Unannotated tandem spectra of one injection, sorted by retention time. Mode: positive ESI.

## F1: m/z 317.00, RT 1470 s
large (> 25 %): [98.985]
medium (5–25 %): [98.989 / 152.062 / 153.069 / 153.071 / 174.991 / 174.995 / 176.989 / 215.026 / 289.851]

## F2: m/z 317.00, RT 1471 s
large (> 25 %): [98.984 / 98.986]
medium (5–25 %): [77.038 / 152.063 / 174.991 / 174.993 / 174.995 / 289.851]
small (≤ 5 %): [59.029 / 59.031]

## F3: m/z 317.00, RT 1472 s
large (> 25 %): [98.984]
medium (5–25 %): [59.032 / 174.990 / 174.994 / 176.988 / 176.992 / 289.851 / 289.874 / 307.856 / 307.865]

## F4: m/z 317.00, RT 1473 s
large (> 25 %): [98.983 / 98.985]
medium (5–25 %): [59.032 / 73.047 / 174.989 / 174.994 / 174.997 / 176.989 / 289.846 / 307.855]

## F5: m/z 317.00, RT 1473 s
large (> 25 %): [98.984]
medium (5–25 %): [59.032 / 73.046 / 73.048 / 98.988 / 174.989 / 174.991 / 174.997 / 307.858 / 307.865]

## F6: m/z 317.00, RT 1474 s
large (> 25 %): [98.984 / 98.987]
medium (5–25 %): [59.030 / 59.032 / 73.047 / 77.038 / 153.070 / 215.026 / 289.865 / 290.866]

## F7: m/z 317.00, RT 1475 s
large (> 25 %): [98.984]
medium (5–25 %): [87.063 / 174.991 / 174.995 / 289.849 / 289.853 / 289.863 / 290.861]
small (≤ 5 %): [59.030 / 289.846]

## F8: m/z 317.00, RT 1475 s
large (> 25 %): [98.985]
medium (5–25 %): [174.990 / 174.995 / 176.989 / 176.992 / 215.024 / 289.849 / 307.860]
small (≤ 5 %): [59.029 / 174.998]

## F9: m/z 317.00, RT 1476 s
large (> 25 %): [98.984]
medium (5–25 %): [59.031 / 69.070 / 153.071 / 174.991 / 174.993 / 175.001 / 215.023 / 251.046 / 289.847]

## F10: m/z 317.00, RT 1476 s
large (> 25 %): [98.984 / 174.993]
medium (5–25 %): [98.990 / 152.063 / 153.070 / 174.997 / 176.988 / 176.989 / 289.847 / 307.860]

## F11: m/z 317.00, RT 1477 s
large (> 25 %): [98.984 / 98.986]
medium (5–25 %): [59.032 / 98.991 / 152.062 / 153.071 / 153.072 / 174.991 / 174.995 / 215.026]

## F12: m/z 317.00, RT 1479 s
large (> 25 %): [98.983 / 98.986]
medium (5–25 %): [77.038 / 98.990 / 152.060 / 152.062 / 174.989 / 174.994 / 174.998 / 215.026]

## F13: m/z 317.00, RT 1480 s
large (> 25 %): [98.984]
medium (5–25 %): [73.046 / 98.989 / 174.993 / 176.991 / 289.849 / 289.853 / 307.860]
small (≤ 5 %): [176.988 / 233.032]

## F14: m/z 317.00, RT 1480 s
large (> 25 %): [98.984]
medium (5–25 %): [59.032 / 98.990 / 152.060 / 153.069 / 153.071 / 174.993 / 174.994 / 215.027 / 289.849]

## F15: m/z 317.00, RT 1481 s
large (> 25 %): [98.985 / 174.991]
medium (5–25 %): [59.031 / 73.046 / 77.037 / 176.989 / 215.027 / 289.851 / 290.865]
small (≤ 5 %): [148.913]

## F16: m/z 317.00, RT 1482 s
large (> 25 %): [98.983 / 98.986]
medium (5–25 %): [59.030 / 73.047 / 153.067 / 289.840 / 289.842 / 289.847 / 289.853 / 289.854]

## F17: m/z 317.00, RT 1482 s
large (> 25 %): [98.984]
medium (5–25 %): [59.032 / 153.071 / 174.989 / 174.992 / 174.994 / 174.997 / 176.987 / 289.848 / 289.851]

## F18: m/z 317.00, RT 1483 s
large (> 25 %): [98.985]
medium (5–25 %): [59.032 / 98.990 / 98.992 / 174.989 / 174.991 / 174.994 / 212.869 / 289.849 / 289.860]

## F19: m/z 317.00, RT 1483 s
large (> 25 %): [98.985]
medium (5–25 %): [59.029 / 73.046 / 98.991 / 152.062 / 153.070 / 153.071 / 174.990 / 174.994 / 289.849]

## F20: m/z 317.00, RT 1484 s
large (> 25 %): [98.984 / 174.995]
medium (5–25 %): [98.992 / 174.989 / 174.993 / 176.990 / 289.849 / 289.856 / 307.860 / 307.869]

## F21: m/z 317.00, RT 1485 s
large (> 25 %): [98.984]
medium (5–25 %): [98.980 / 152.062 / 152.064 / 174.993 / 176.987 / 176.991 / 215.026 / 289.851 / 290.869]

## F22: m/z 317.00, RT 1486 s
large (> 25 %): [98.984]
medium (5–25 %): [98.993 / 174.990 / 176.990 / 289.851]
small (≤ 5 %): [59.030 / 73.044 / 79.011 / 176.992 / 215.023]

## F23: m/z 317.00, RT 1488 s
large (> 25 %): [98.983]
medium (5–25 %): [59.030 / 59.035 / 77.038 / 152.060 / 153.070 / 174.990 / 174.994 / 215.027 / 289.848]

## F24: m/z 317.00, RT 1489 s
large (> 25 %): [98.984]
medium (5–25 %): [59.031 / 98.992 / 174.991 / 174.998 / 176.990 / 176.995 / 215.030 / 233.036 / 289.849]

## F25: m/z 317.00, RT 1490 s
large (> 25 %): [98.985]
medium (5–25 %): [98.989 / 152.064 / 153.070 / 164.874 / 174.991 / 215.026 / 215.029 / 251.048 / 289.847]

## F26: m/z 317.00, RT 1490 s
large (> 25 %): [98.984]
medium (5–25 %): [59.031 / 59.033 / 98.980 / 174.990 / 174.994 / 215.029 / 229.102 / 251.044 / 289.853]

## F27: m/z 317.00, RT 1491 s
large (> 25 %): [98.984]
medium (5–25 %): [59.030 / 152.058 / 152.060 / 174.990 / 174.993 / 215.024 / 289.849]
small (≤ 5 %): [59.032 / 73.046]

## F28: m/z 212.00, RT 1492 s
large (> 25 %): [191.001 / 207.030 / 207.038]
medium (5–25 %): [73.047 / 132.903 / 190.999 / 207.024 / 208.029 / 208.036 / 209.031]

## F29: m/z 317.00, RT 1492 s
large (> 25 %): [98.984 / 98.987]
medium (5–25 %): [152.063 / 174.991 / 174.994]
small (≤ 5 %): [59.032 / 153.066 / 176.988 / 215.026 / 307.860]

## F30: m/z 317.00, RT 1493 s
large (> 25 %): [98.985]
medium (5–25 %): [59.031 / 73.045 / 152.063 / 174.989 / 174.993 / 176.988 / 215.024 / 215.030 / 289.855]

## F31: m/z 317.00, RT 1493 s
large (> 25 %): [98.985]
medium (5–25 %): [59.032 / 152.060 / 152.063 / 153.070 / 174.993 / 289.846 / 289.853]
small (≤ 5 %): [73.047 / 153.073]

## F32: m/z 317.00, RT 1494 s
large (> 25 %): [98.984 / 98.988]
medium (5–25 %): [73.047 / 174.992 / 174.996 / 176.990 / 215.024 / 289.855 / 290.856 / 307.860]

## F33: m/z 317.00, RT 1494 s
large (> 25 %): [98.984]
medium (5–25 %): [73.045 / 174.988 / 174.992 / 176.987 / 176.990 / 215.025 / 268.800 / 278.904 / 307.857]

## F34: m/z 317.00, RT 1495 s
large (> 25 %): [98.984]
medium (5–25 %): [59.031 / 73.047 / 98.988 / 153.071 / 174.992 / 215.026 / 215.027]
small (≤ 5 %): [73.049 / 152.061]

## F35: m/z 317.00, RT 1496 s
large (> 25 %): [98.984]
medium (5–25 %): [152.059 / 153.066 / 164.874 / 174.992 / 176.991 / 212.868 / 215.023 / 251.046 / 289.846]

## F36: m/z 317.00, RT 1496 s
large (> 25 %): [98.985 / 98.988]
medium (5–25 %): [174.992]
small (≤ 5 %): [59.030 / 152.063 / 175.000 / 175.007 / 176.988 / 215.025 / 215.026]

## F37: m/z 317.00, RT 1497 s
large (> 25 %): [98.984]
medium (5–25 %): [59.031 / 73.047 / 174.990 / 289.851]
small (≤ 5 %): [77.037 / 153.066 / 153.069 / 176.984 / 176.988]

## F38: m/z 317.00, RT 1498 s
large (> 25 %): [98.984]
medium (5–25 %): [59.030 / 59.033 / 98.992 / 152.063 / 153.066 / 174.992 / 233.033 / 289.846 / 289.849]

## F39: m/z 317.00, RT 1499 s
large (> 25 %): [98.984]
medium (5–25 %): [59.032 / 174.989 / 174.991 / 174.997 / 307.858]
small (≤ 5 %): [73.048 / 152.063 / 233.037 / 283.048]

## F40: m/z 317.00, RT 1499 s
large (> 25 %): [98.984]
medium (5–25 %): [152.061 / 152.063 / 174.992 / 251.046 / 289.849 / 289.855 / 290.872]
small (≤ 5 %): [59.032 / 59.033]

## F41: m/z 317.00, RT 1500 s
large (> 25 %): [98.984]
medium (5–25 %): [152.063 / 174.992 / 176.990 / 176.992 / 289.848 / 307.858 / 307.867]
small (≤ 5 %): [73.047 / 153.066]

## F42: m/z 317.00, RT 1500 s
large (> 25 %): [98.983]
medium (5–25 %): [59.031 / 174.992 / 174.999 / 176.990 / 215.023]
small (≤ 5 %): [152.062 / 174.996 / 307.861 / 307.862]

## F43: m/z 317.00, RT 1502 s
large (> 25 %): [98.983 / 98.985]
medium (5–25 %): [59.031 / 73.048 / 152.061 / 152.063 / 174.990 / 176.990]
small (≤ 5 %): [289.850 / 289.851]

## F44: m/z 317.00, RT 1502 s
large (> 25 %): [98.984]
medium (5–25 %): [59.032 / 153.070 / 174.990 / 174.993 / 215.024 / 289.846]
small (≤ 5 %): [59.034 / 73.047 / 174.988]

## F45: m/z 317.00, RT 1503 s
large (> 25 %): [98.984]
medium (5–25 %): [59.030 / 77.041 / 80.973 / 174.992 / 176.986 / 176.988 / 215.025 / 215.028 / 289.848]

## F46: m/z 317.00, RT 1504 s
large (> 25 %): [98.984 / 98.989]
medium (5–25 %): [59.031 / 174.992 / 174.996]
small (≤ 5 %): [59.034 / 73.046 / 152.062 / 289.850 / 289.856]

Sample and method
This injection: run type: blank; method: in-house method, reversed-phase LC-HRMS
Accession: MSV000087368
